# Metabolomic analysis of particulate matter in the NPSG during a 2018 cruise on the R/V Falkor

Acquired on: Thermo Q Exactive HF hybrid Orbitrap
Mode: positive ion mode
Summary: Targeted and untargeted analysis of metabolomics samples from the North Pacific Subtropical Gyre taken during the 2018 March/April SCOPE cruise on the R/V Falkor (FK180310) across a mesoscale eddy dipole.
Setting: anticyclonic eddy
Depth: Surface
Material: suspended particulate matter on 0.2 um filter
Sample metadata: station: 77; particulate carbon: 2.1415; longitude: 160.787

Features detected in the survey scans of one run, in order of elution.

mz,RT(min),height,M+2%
176.092,7.91,6.7e4,-
310.310,7.91,4.8e4,-
232.118,7.91,4.8e4,-
168.052,7.92,5.0e4,-
75.100,7.92,4.2e4,-
139.972,7.94,3.2e5,-
180.999,7.94,1.9e5,-
102.034,7.94,1.9e5,-
141.970,7.94,1.2e5,-
182.996,7.94,9.4e4,-
261.844,7.94,8.4e4,-
103.087,7.94,5.2e4,-
84.056,7.94,4.8e4,-
95.050,7.95,7.4e4,-
200.994,7.95,5.9e4,-
127.050,7.95,4.9e4,-
200.128,7.95,4.2e4,-
221.117,7.95,4.1e4,-
94.546,7.97,2.6e5,-
251.985,7.97,7.2e4,-
115.087,7.97,3.9e4,-
83.086,7.97,3.8e4,-
242.915,7.98,6.6e4,-
214.943,7.98,4.5e4,-
106.066,7.98,4.5e4,-
183.113,7.98,4.1e4,-
216.086,7.98,4.0e4,-
196.933,8.00,5.7e4,-
222.149,8.00,4.6e4,-
143.107,8.00,4.1e4,-
151.062,8.01,1.5e5,-
198.930,8.01,7.6e4,-
241.003,8.01,6.1e4,-
130.050,8.01,5.6e4,-
172.181,8.01,5.5e4,-
191.107,8.01,5.2e4,-
223.097,8.01,4.6e4,-
148.043,8.03,1.4e5,-
244.912,8.03,1.1e5,-
237.959,8.03,1.0e5,-
151.042,8.03,9.0e4,-
240.024,8.03,4.7e4,-
198.997,8.04,9.3e4,-
95.049,8.09,8.5e4,-
228.160,8.09,4.2e4,-
133.101,8.11,5.5e4,-
88.040,8.11,4.7e4,-
94.546,8.12,2.7e5,-
239.957,8.12,1.5e5,-
117.991,8.12,5.5e4,-
763.969,8.12,5.4e4,-
327.180,8.12,4.9e4,-
114.055,8.12,4.5e4,-
142.123,8.12,4.4e4,-
182.081,8.14,1.7e5,-
759.975,8.14,4.5e4,-
166.071,8.14,4.3e4,-
136.047,8.17,2.9e5,-
157.170,8.17,1.5e5,-
271.129,8.17,1.1e5,-
217.894,8.17,8.3e4,-
116.118,8.17,5.1e4,-
199.966,8.17,4.9e4,-
103.087,8.17,4.3e4,-
272.186,8.17,3.9e4,-
160.133,8.18,1.1e5,-
722.978,8.18,6.5e4,-
241.954,8.18,5.9e4,-
214.943,8.18,4.6e4,-
175.112,8.18,4.1e4,-
178.123,8.20,9.9e4,-
198.040,8.20,6.6e4,-
761.973,8.20,6.0e4,-
63.027,8.21,1.7e5,-
174.113,8.21,1.5e5,-
138.047,8.21,1.0e5,-
167.143,8.21,5.1e4,-
94.546,8.23,3.1e5,-
95.050,8.23,6.8e4,-
167.047,8.23,4.1e4,-
182.060,8.23,4.1e4,-
137.052,8.24,1.5e5,-
225.123,8.24,4.3e4,-
259.987,8.24,4.3e4,-
176.868,8.24,3.9e4,-
130.069,8.26,7.0e4,-
105.043,8.26,5.9e4,-
180.077,8.27,8.1e4,-
75.100,8.27,4.0e4,-
315.180,8.29,4.5e4,-
84.056,8.30,4.9e4,-
181.069,8.30,4.8e4,-
222.149,8.30,4.5e4,-
100.040,8.30,4.1e4,-
237.153,8.32,6.6e4,-
200.994,8.33,5.2e4,-
257.990,8.33,5.0e4,-
332.170,8.33,4.2e4,-
191.074,8.33,4.1e4,-
182.045,8.33,3.9e4,-
84.064,8.35,9.7e4,-
202.108,8.35,4.2e4,-
753.023,8.36,1.1e5,-
242.223,8.36,1.0e5,-
383.997,8.36,7.5e4,-
763.008,8.36,7.4e4,-
112.084,8.36,4.5e4,-
94.546,8.38,2.9e5,-
755.020,8.38,2.1e5,-
299.149,8.38,4.5e4,-
712.031,8.38,4.2e4,-
147.117,8.39,3.8e4,-
759.014,8.44,2.6e5,-
172.116,8.44,4.8e4,-
214.943,8.44,4.5e4,-
177.946,8.44,4.4e4,-
157.134,8.44,4.2e4,-
140.107,8.44,4.2e4,-
757.017,8.46,2.6e5,-
761.011,8.46,1.5e5,-
341.009,8.46,1.5e5,-
724.014,8.46,1.1e5,-
166.098,8.46,4.8e4,-
127.050,8.46,4.3e4,-
209.154,8.46,4.3e4,-
151.042,8.47,6.1e4,-
722.978,8.47,4.9e4,-
137.060,8.47,4.5e4,-
183.138,8.47,4.5e4,-
216.941,8.47,4.1e4,-
420.259,8.47,3.9e4,-
394.244,8.49,3.9e4,-
88.113,8.52,2.4e5,-
251.128,8.52,4.5e4,-
136.076,8.52,4.1e4,-
143.154,8.53,7.0e4,-
382.000,8.56,8.3e4,-
398.006,8.56,5.6e4,-
95.049,8.56,5.5e4,-
273.133,8.56,4.5e4,-
241.954,8.56,4.3e4,-
385.994,8.56,4.1e4,-
105.045,8.56,4.0e4,-
716.025,8.58,3.5e5,-
200.962,8.58,3.1e5,-
343.006,8.58,2.6e5,-
194.085,8.58,1.3e5,-
290.002,8.58,7.8e4,-
350.181,8.58,3.9e4,-
94.546,8.59,3.1e5,-
345.003,8.59,2.3e5,-
117.955,8.59,5.0e4,-
177.946,8.59,4.8e4,-
288.005,8.59,4.8e4,-
225.149,8.59,4.2e4,-
140.082,8.59,4.2e4,-
408.223,8.62,4.1e4,-
347.000,8.64,9.4e4,-
228.160,8.64,4.3e4,-
449.012,8.65,5.2e4,-
95.048,8.65,4.9e4,-
311.185,8.67,4.3e4,-
225.207,8.67,4.2e4,-
159.936,8.68,1.5e5,-
101.108,8.70,2.3e5,-
195.077,8.72,5.7e4,-
716.541,8.73,6.1e4,-
175.949,8.73,5.6e4,-
259.129,8.75,1.9e5,-
374.217,8.75,4.4e4,-
158.118,8.75,4.0e4,-
159.076,8.76,1.2e5,-
91.543,8.76,4.9e4,-
472.555,8.76,4.4e4,-
157.939,8.79,1.8e5,-
291.999,8.79,5.3e4,-
165.058,8.79,4.6e4,-
199.133,8.79,4.0e4,-
161.933,8.79,3.8e4,-
722.017,8.81,2.1e5,-
149.063,8.81,1.5e5,-
202.959,8.81,8.3e4,-
504.013,8.81,6.9e4,-
556.534,8.81,6.4e4,-
87.045,8.81,5.8e4,-
199.966,8.81,5.5e4,-
712.032,8.81,5.2e4,-
129.139,8.81,4.2e4,-
557.533,8.81,3.9e4,-
181.999,8.82,1.1e5,-
506.010,8.82,5.0e4,-
266.160,8.82,4.9e4,-
267.159,8.82,4.7e4,-
223.096,8.82,3.9e4,-
183.996,8.84,9.9e4,-
105.091,8.84,4.8e4,-
720.019,8.87,3.5e5,-
147.100,8.87,1.4e5,-
134.081,8.87,9.3e4,-
167.154,8.87,5.9e4,-
